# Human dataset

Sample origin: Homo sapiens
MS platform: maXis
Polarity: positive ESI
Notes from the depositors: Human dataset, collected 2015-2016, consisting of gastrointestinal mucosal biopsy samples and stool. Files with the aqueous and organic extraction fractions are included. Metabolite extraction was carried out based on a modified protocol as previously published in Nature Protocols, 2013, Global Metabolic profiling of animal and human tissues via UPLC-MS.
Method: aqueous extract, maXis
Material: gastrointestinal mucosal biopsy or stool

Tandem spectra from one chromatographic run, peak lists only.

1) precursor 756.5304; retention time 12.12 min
{184.0668, 100}, {146.9764, 93}, {573.4633, 32}, {756.5311, 30}, {551.4866, 22}, {697.4576, 21}, {574.4707, 13}, {552.4913, 12}, {698.4598, 11}, {441.2254, 10}

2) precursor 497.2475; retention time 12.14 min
{497.2462, 100}, {465.2218, 75}, {156.9578, 44}, {341.2938, 24}, {124.9345, 22}, {169.0202, 20}, {495.2280, 18}, {212.9836, 18}, {112.9962, 17}, {463.2033, 13}

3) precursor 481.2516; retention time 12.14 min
{169.0193, 100}, {481.2523, 65}, {449.2269, 48}, {112.9956, 43}, {367.3076, 43}, {156.9577, 39}, {368.3116, 22}, {369.3345, 19}, {196.9890, 15}, {109.0995, 14}

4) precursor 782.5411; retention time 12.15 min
{146.9764, 100}, {184.0679, 82}, {497.2438, 77}, {782.5412, 62}, {723.4639, 51}, {600.4861, 40}, {724.4758, 37}, {577.5055, 36}, {495.2384, 31}, {780.5206, 29}

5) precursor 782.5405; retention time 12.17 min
{184.0677, 100}, {146.9757, 78}, {599.4821, 64}, {723.4704, 48}, {577.5011, 40}, {497.2439, 36}, {782.5436, 33}, {721.4523, 25}, {498.2483, 24}, {465.2135, 23}

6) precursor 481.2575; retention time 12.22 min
{169.0241, 100}, {112.9981, 50}, {367.3141, 27}, {481.2561, 26}, {196.9920, 21}, {187.0307, 18}, {449.2327, 16}, {186.9266, 14}, {154.1347, 14}, {121.1040, 13}

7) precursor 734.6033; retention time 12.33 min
{184.0802, 100}, {554.5370, 24}, {282.2913, 17}, {555.5381, 13}, {300.2982, 10}, {185.0831, 9}, {572.5464, 9}, {734.6002, 8}, {264.2777, 7}, {283.2953, 6}

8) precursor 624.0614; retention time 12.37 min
{622.0571, 100}, {540.0314, 12}, {478.0105, 5}, {558.0410, 4}, {456.0061, 4}, {476.0154, 4}, {624.0607, 4}, {541.0343, 3}, {393.9878, 3}, {415.9876, 2}

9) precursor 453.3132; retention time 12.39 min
{169.0319, 100}, {341.3166, 80}, {113.0035, 61}, {339.3034, 18}, {342.3203, 18}, {187.0435, 14}, {267.2729, 6}, {340.3029, 4}, {95.0877, 4}, {170.0340, 4}

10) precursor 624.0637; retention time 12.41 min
{622.0588, 100}, {540.0318, 14}, {478.0105, 6}, {558.0447, 4}, {476.0182, 3}, {331.9689, 3}, {413.9953, 3}, {541.0374, 2}, {393.9897, 2}

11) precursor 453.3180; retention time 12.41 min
{341.3202, 100}, {169.0334, 94}, {113.0048, 59}, {339.3046, 22}, {342.3242, 22}, {187.0454, 11}, {170.0394, 5}, {109.1059, 5}, {285.2919, 5}, {340.3120, 4}

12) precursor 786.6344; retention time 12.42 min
{184.0810, 100}, {185.0821, 11}, {605.5746, 11}, {341.3140, 7}, {786.6389, 6}, {186.0871, 4}, {400.2434, 4}, {497.3287, 4}, {125.0028, 4}, {603.5554, 4}
